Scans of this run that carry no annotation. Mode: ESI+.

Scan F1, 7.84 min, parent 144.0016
56.9648 9
62.9289 43
64.9270 9
84.9596 37
99.0922 11
120.9812 16
121.9664 100
122.0195 18
123.9647 25
138.9915 48

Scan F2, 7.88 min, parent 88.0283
55.9345 13
56.9649 100
57.9336 4
60.0438 3
71.9508 3
72.9370 10
74.9756 10
79.0180 3
81.9373 5
86.0054 5

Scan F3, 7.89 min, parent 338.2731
118.0862 100
162.0072 6
180.9842 6
198.9967 6
224.9406 6
240.9096 5
250.9376 19
274.9029 5
291.1112 8
292.9243 6

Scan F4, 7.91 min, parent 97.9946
56.9648 100
71.9511 13
74.9750 7
86.0044 6
87.0042 12
88.0227 7
92.9854 5
95.0087 16
96.0092 16
97.9907 13

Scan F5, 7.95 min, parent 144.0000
62.9290 41
64.9270 9
84.9597 29
98.9504 8
99.0921 11
120.9810 13
121.9663 100
122.0191 16
123.9647 24
138.9915 42

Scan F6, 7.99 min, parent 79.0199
53.0396 2
56.9647 100
63.9978 17
67.5100 3
74.9762 9
76.5150 35
79.0180 15

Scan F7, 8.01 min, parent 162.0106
56.9649 22
84.9593 72
120.9808 31
131.1180 100
131.9739 22
138.0344 42
138.9916 91
140.0298 55
149.9846 31
152.0231 26

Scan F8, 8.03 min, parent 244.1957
83.0854 18
95.0854 19
107.0858 16
163.1479 43
180.0182 19
180.1751 59
181.1585 24
198.1855 26
226.1804 100
227.1833 18

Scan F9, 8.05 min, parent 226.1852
84.9596 76
93.0699 20
138.9913 74
143.9971 41
152.0224 20
155.9752 19
162.0074 64
180.0181 100
180.1745 19
181.9514 21

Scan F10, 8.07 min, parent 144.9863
56.9648 11
62.9290 49
64.9271 23
84.9596 46
99.0918 28
120.9812 21
121.9664 100
122.0191 17
123.9646 54
138.9916 61

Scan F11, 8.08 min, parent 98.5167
56.9649 100
59.0608 9
71.9526 8
81.9605 8
86.0045 8
87.0040 24
88.0233 10
95.0090 15
96.0098 7
97.0080 9

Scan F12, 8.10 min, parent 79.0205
56.9649 100
58.5036 3
62.9894 5
63.9981 14
67.5100 17
74.9743 7
76.5154 42
79.0176 11

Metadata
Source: Psiadia lucida
Preparation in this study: Plant extracts in hexane or methanol; LC-MS/MS with collision energies of 20 and 40 eV; different injection volumes.
Extract: hexane extract
Study: LC-MS/MS analysis of Psiadia lucida from Madagascar
Repository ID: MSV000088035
